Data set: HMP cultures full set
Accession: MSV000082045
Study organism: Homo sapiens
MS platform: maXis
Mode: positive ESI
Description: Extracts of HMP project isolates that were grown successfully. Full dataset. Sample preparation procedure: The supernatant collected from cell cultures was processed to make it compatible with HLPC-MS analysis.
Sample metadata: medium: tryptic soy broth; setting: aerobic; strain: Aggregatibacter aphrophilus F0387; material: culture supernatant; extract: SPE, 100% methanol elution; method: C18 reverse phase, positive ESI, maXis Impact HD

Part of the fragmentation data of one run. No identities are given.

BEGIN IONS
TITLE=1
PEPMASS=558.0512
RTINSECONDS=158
263.006 17
360.012 100
361.014 22
END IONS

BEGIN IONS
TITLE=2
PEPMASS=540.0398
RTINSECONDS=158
86.045 19
98.004 4
125.985 5
141.026 5
155.036 11
183.016 8
183.054 15
195.011 4
200.037 47
201.039 8
211.035 7
215.029 100
216.032 11
228.018 16
294.033 5
308.043 7
316.031 8
409.040 7
418.032 7
537.032 5
END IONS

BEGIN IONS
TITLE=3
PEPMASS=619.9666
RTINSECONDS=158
116.006 23
120.014 20
139.996 6
166.995 13
184.996 24
217.022 61
218.023 8
232.977 31
245.004 57
246.007 7
260.958 23
263.006 15
339.964 12
357.962 19
360.011 100
361.016 21
458.980 10
476.980 8
486.957 6
504.960 19
618.050 9
619.968 12
END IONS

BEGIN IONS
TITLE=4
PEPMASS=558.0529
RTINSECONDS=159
263.007 27
360.013 100
361.015 19
END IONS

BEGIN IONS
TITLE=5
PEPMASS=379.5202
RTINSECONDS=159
83.994 23
101.998 53
118.022 100
120.014 38
141.027 13
143.042 70
169.010 11
169.047 9
171.024 58
183.018 18
197.027 9
199.007 27
217.024 90
218.026 13
226.988 57
229.003 37
245.005 86
268.031 51
316.009 10
326.010 23
344.012 69
345.013 11
END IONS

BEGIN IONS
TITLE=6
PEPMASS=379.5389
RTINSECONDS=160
83.999 24
102.002 51
118.027 100
120.021 35
141.033 11
143.049 62
169.018 13
169.055 12
171.032 44
183.027 16
194.034 11
199.017 27
217.034 88
218.037 10
227.000 51
229.014 32
245.017 75
247.020 10
268.044 47
326.025 20
344.028 69
345.031 11
END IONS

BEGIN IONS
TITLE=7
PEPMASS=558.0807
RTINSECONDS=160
263.020 27
360.031 100
361.034 22
END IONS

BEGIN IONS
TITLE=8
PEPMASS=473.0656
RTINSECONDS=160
120.022 5
217.034 14
229.050 100
230.052 7
245.018 10
376.054 9
473.065 14
END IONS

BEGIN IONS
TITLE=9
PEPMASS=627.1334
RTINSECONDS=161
120.033 9
127.036 18
155.023 28
183.082 8
217.055 19
229.072 55
230.076 7
245.039 9
286.078 12
360.068 7
383.095 100
384.099 20
399.065 5
530.114 8
627.133 90
END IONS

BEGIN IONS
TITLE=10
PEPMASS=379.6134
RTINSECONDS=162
84.014 41
86.068 26
102.022 29
115.052 17
116.035 15
118.051 82
120.050 18
128.069 18
141.062 18
143.075 53
169.088 18
171.067 49
197.075 27
217.077 65
227.043 39
229.061 23
245.061 60
246.067 25
257.046 25
268.095 31
326.093 31
344.094 100
END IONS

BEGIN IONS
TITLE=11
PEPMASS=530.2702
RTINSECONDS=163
86.084 5
116.058 5
120.068 11
127.075 31
155.068 25
215.128 4
229.141 100
230.147 12
245.117 5
284.126 4
302.136 12
376.205 8
530.271 17
END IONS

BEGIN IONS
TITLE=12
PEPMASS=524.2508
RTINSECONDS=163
120.068 4
171.137 24
199.130 10
376.665 8
425.188 100
425.691 46
426.192 13
480.234 4
END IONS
